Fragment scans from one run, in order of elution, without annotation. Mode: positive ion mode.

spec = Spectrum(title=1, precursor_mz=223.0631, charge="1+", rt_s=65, mz_values=[57.0701, 73.0286, 95.0856, 107.0855, 109.1014, 121.1014, 135.1170, 149.0234, 149.0962, 149.1330, 163.1120, 163.1481, 167.0861, 177.1638, 187.1476, 195.0143, 204.9868, 205.1224, 205.1587, 207.0329, 210.8324, 223.0637], intensity_values=[6, 5, 9, 8, 7, 8, 6, 9, 7, 5, 7, 8, 5, 7, 5, 5, 4, 8, 11, 4, 7, 100])

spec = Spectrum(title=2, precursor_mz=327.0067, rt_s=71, mz_values=[98.9842, 100.0756, 116.9948, 153.0698, 174.9923, 209.7608, 240.9697, 299.9019], intensity_values=[100, 8, 4, 3, 16, 4, 5, 4])

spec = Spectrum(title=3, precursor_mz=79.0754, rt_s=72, mz_values=[61.0108, 62.0186, 62.9901, 63.9979], intensity_values=[35, 8, 3, 100])

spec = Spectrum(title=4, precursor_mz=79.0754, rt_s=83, mz_values=[61.0108, 62.0186, 62.9901, 63.9979], intensity_values=[35, 9, 3, 100])

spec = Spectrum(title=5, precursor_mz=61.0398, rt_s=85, mz_values=[61.0286, 61.0398, 61.0479, 61.0649, 61.0780, 61.0843], intensity_values=[41, 100, 56, 8, 3, 10])

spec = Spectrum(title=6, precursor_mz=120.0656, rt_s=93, mz_values=[56.0497, 58.0289, 60.0446, 65.0388, 72.0445, 74.0601, 84.0445, 90.0549, 91.0545, 92.0495, 92.0577, 102.0551], intensity_values=[38, 6, 78, 12, 100, 9, 48, 6, 7, 25, 34, 45])

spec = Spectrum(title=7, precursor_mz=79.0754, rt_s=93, mz_values=[61.0108, 62.0186, 62.9901, 63.9979], intensity_values=[36, 8, 3, 100])

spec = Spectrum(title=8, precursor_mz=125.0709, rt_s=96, mz_values=[78.9971, 93.0128, 96.0683, 97.0077, 111.0233, 125.0710], intensity_values=[4, 5, 4, 18, 100, 52])

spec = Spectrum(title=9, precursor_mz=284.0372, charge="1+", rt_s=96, mz_values=[240.0115, 252.0209, 256.0417, 266.0271, 269.9936, 270.0315, 274.0534, 284.0375], intensity_values=[4, 9, 6, 100, 11, 9, 12, 18])

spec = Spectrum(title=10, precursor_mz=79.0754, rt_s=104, mz_values=[61.0108, 62.0186, 62.9901, 63.9979], intensity_values=[34, 8, 3, 100])

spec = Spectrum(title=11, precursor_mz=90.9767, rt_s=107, mz_values=[62.9819, 65.0387, 81.0440, 84.1180, 90.9768], intensity_values=[100, 51, 13, 12, 66])

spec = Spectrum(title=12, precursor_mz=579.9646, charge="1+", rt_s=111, mz_values=[240.0275, 308.0146, 376.0021], intensity_values=[100, 25, 10])

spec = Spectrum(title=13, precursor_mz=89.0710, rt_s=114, mz_values=[71.0686, 72.0444, 89.0706], intensity_values=[26, 100, 14])

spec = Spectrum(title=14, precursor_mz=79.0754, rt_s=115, mz_values=[61.0108, 62.0186, 62.9901, 63.9979], intensity_values=[37, 8, 3, 100])

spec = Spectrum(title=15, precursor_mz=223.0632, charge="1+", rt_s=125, mz_values=[73.0283, 81.0700, 95.0855, 107.0856, 109.1013, 111.0802, 121.0651, 121.1012, 135.0806, 135.1167, 149.0961, 163.1118, 163.1481, 177.1275, 177.1635, 187.1483, 195.0800, 205.1228, 205.1587, 207.0322, 209.0110, 223.0636], intensity_values=[6, 9, 10, 8, 5, 5, 6, 5, 6, 7, 6, 12, 8, 6, 6, 6, 5, 7, 15, 12, 6, 100])

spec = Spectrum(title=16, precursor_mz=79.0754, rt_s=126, mz_values=[61.0108, 62.0186, 62.9901, 63.9979], intensity_values=[35, 8, 4, 100])

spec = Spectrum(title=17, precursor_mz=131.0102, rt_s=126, mz_values=[60.0906, 68.9427, 88.0757, 91.0542, 103.0543, 129.0699], intensity_values=[33, 82, 86, 100, 58, 46])

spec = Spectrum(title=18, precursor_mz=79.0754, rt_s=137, mz_values=[61.0108, 62.0186, 62.9900, 63.9978], intensity_values=[35, 8, 3, 100])

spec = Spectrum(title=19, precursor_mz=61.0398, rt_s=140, mz_values=[58.0248, 61.0398], intensity_values=[1, 100])

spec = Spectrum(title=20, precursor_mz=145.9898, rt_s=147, mz_values=[56.9582, 57.0337, 57.9054, 68.0495, 82.0652, 98.0601, 100.0758, 109.9475, 110.0599, 113.9636, 118.0652, 122.9642, 128.0706, 131.9743], intensity_values=[28, 62, 26, 28, 30, 68, 34, 28, 46, 100, 39, 47, 96, 65])

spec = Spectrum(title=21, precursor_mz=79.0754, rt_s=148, mz_values=[61.0108, 62.0187, 62.9901, 63.9979], intensity_values=[35, 8, 3, 100])

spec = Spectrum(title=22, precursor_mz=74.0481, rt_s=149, mz_values=[56.0497, 57.0337], intensity_values=[100, 29])

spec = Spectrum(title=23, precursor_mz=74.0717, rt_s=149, mz_values=[56.0497, 57.0337], intensity_values=[100, 31])

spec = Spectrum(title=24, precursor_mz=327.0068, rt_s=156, mz_values=[80.9182, 98.9842, 100.0757, 113.0836, 116.9948, 126.8840, 174.9923, 206.0337, 233.0363, 267.9940], intensity_values=[3, 100, 9, 5, 5, 3, 15, 4, 6, 15])

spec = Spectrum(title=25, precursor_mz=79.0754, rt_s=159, mz_values=[61.0108, 62.0186, 62.9901, 63.9979], intensity_values=[35, 8, 4, 100])

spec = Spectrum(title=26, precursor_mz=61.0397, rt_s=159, mz_values=[56.0166, 61.0398], intensity_values=[1, 100])

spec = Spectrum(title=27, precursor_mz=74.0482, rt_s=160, mz_values=[56.0497, 57.0337, 57.0700], intensity_values=[100, 29, 6])

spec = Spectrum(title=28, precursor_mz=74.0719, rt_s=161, mz_values=[56.0497, 57.0337, 57.0701], intensity_values=[100, 29, 10])

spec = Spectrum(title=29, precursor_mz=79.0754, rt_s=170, mz_values=[61.0108, 62.0186, 62.9901, 63.9979], intensity_values=[36, 8, 4, 100])

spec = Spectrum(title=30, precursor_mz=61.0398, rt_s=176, mz_values=[57.0171, 61.0398], intensity_values=[1, 100])

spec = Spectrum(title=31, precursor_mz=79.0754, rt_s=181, mz_values=[61.0108, 62.0186, 62.9901, 63.9979], intensity_values=[35, 9, 4, 100])

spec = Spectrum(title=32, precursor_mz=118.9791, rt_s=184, mz_values=[56.9424, 72.9371, 90.9478, 91.0543, 104.9634, 108.9583], intensity_values=[3, 4, 10, 100, 10, 4])

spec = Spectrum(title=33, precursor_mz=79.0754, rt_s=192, mz_values=[61.0108, 62.0186, 62.9901, 63.9979], intensity_values=[34, 8, 3, 100])

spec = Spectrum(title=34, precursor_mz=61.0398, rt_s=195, mz_values=[52.9896, 61.0398], intensity_values=[1, 100])

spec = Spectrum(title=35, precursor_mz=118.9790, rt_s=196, mz_values=[56.9425, 72.9371, 90.9477, 91.0543, 104.9633, 108.9583, 117.0698], intensity_values=[4, 5, 7, 100, 10, 4, 5])

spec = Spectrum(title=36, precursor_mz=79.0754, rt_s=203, mz_values=[61.0108, 62.0186, 62.9901, 63.9979], intensity_values=[35, 8, 4, 100])

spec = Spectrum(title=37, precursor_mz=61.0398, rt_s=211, mz_values=[61.0286, 61.0398, 61.0479, 61.0650, 61.0780, 61.0843], intensity_values=[39, 100, 56, 10, 3, 9])

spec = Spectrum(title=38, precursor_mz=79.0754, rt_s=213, mz_values=[61.0108, 62.0186, 62.9901, 63.9979], intensity_values=[35, 8, 3, 100])

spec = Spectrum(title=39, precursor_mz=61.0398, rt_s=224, mz_values=[61.0286, 61.0398, 61.0479, 61.0649, 61.0780, 61.0843], intensity_values=[47, 100, 64, 10, 2, 9])

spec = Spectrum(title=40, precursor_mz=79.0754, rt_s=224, mz_values=[61.0108, 62.0186, 62.9901, 63.9979], intensity_values=[36, 8, 4, 100])

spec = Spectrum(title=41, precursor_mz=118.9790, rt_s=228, mz_values=[56.9424, 72.9371, 79.0542, 90.9478, 91.0543, 104.9633, 108.9583, 117.0698], intensity_values=[4, 4, 4, 10, 100, 12, 4, 3])

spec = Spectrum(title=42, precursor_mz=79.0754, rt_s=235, mz_values=[61.0108, 62.0186, 62.9901, 63.9979], intensity_values=[34, 8, 3, 100])

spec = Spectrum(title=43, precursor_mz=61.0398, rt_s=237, mz_values=[61.0286, 61.0399, 61.0479, 61.0650, 61.0780, 61.0843], intensity_values=[45, 100, 55, 8, 2, 7])

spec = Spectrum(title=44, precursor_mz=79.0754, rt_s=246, mz_values=[61.0108, 62.0186, 62.9900, 63.9978], intensity_values=[35, 7, 4, 100])

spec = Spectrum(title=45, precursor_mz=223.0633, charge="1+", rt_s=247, mz_values=[57.0700, 59.0492, 69.0699, 81.0699, 93.0700, 95.0856, 107.0855, 109.1011, 121.1012, 135.0809, 135.1167, 159.1172, 163.1483, 167.0858, 177.1272, 177.1637, 195.0806, 205.1227, 205.1586, 207.0322, 211.9532, 223.0636], intensity_values=[9, 5, 6, 6, 5, 8, 6, 6, 9, 5, 8, 6, 10, 6, 7, 6, 6, 8, 16, 10, 6, 100])

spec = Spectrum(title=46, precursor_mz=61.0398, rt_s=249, mz_values=[61.0286, 61.0398, 61.0479, 61.0650, 61.0780, 61.0843], intensity_values=[39, 100, 56, 9, 2, 9])

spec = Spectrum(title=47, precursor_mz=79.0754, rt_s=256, mz_values=[61.0108, 62.0186, 62.9900, 63.9979], intensity_values=[37, 8, 3, 100])

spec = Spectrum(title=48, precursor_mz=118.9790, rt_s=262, mz_values=[72.9372, 90.9476, 91.0543, 104.9633, 108.9580], intensity_values=[5, 8, 100, 11, 3])

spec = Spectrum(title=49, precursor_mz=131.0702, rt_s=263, mz_values=[68.9427, 91.0541, 93.0367, 103.0539, 131.0686], intensity_values=[55, 75, 26, 43, 100])

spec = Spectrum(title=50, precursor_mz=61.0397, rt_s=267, mz_values=[61.0286, 61.0398, 61.0479, 61.0649, 61.0780, 61.0843], intensity_values=[42, 100, 58, 10, 3, 9])

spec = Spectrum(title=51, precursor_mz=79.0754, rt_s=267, mz_values=[61.0108, 62.0186, 62.9900, 63.9978], intensity_values=[36, 8, 3, 100])

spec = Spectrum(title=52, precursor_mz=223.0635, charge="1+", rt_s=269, mz_values=[81.0700, 93.0699, 95.0857, 97.0650, 107.0855, 109.1014, 121.1012, 121.1272, 123.0805, 149.0229, 163.1118, 163.1482, 167.0858, 177.1636, 187.1478, 195.0130, 195.0805, 205.1226, 205.1590, 205.1957, 207.0321, 223.0636], intensity_values=[8, 5, 8, 5, 11, 5, 10, 5, 5, 8, 8, 10, 7, 8, 6, 6, 4, 7, 12, 6, 9, 100])

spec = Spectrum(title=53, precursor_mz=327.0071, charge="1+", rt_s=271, mz_values=[98.9843, 100.0758, 113.0838, 174.9923, 235.9115, 240.9709, 266.9988, 294.9798], intensity_values=[100, 8, 3, 14, 3, 4, 3, 3])

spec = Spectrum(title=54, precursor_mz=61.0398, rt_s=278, mz_values=[61.0286, 61.0398, 61.0479, 61.0650, 61.0780, 61.0843], intensity_values=[54, 100, 60, 9, 3, 9])

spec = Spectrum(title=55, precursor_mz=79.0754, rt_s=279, mz_values=[61.0108, 62.0186, 62.9901, 63.9979], intensity_values=[34, 8, 3, 100])

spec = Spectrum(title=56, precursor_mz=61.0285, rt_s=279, mz_values=[61.0286, 61.0398, 61.0479, 61.0650, 61.0779, 61.0844], intensity_values=[54, 100, 59, 9, 3, 7])

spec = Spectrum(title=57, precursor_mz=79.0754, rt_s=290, mz_values=[61.0108, 62.0186, 62.9900, 63.9978], intensity_values=[35, 8, 3, 100])

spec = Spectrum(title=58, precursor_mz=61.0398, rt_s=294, mz_values=[61.0286, 61.0398, 61.0479, 61.0649, 61.0779, 61.0843], intensity_values=[45, 100, 52, 9, 3, 7])

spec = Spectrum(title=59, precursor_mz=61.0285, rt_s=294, mz_values=[61.0286, 61.0399, 61.0479, 61.0649, 61.0779, 61.0843], intensity_values=[52, 100, 61, 8, 2, 10])

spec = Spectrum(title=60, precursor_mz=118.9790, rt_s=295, mz_values=[56.9424, 72.9370, 90.9478, 91.0543, 104.9634, 108.9582], intensity_values=[3, 5, 10, 100, 10, 4])

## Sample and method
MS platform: Q Exactive HF
Preparation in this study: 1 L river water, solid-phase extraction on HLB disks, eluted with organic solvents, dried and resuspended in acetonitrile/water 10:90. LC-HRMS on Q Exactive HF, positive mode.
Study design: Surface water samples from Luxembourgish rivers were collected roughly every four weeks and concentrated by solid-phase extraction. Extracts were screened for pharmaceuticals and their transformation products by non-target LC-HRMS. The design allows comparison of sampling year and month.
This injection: method: LC-HRMS Q Exactive HF, positive mode; extract: solid-phase extraction (HLB disk), acetonitrile/water 10:90; setting: river, Luxembourg monitoring; material: river surface water
Title: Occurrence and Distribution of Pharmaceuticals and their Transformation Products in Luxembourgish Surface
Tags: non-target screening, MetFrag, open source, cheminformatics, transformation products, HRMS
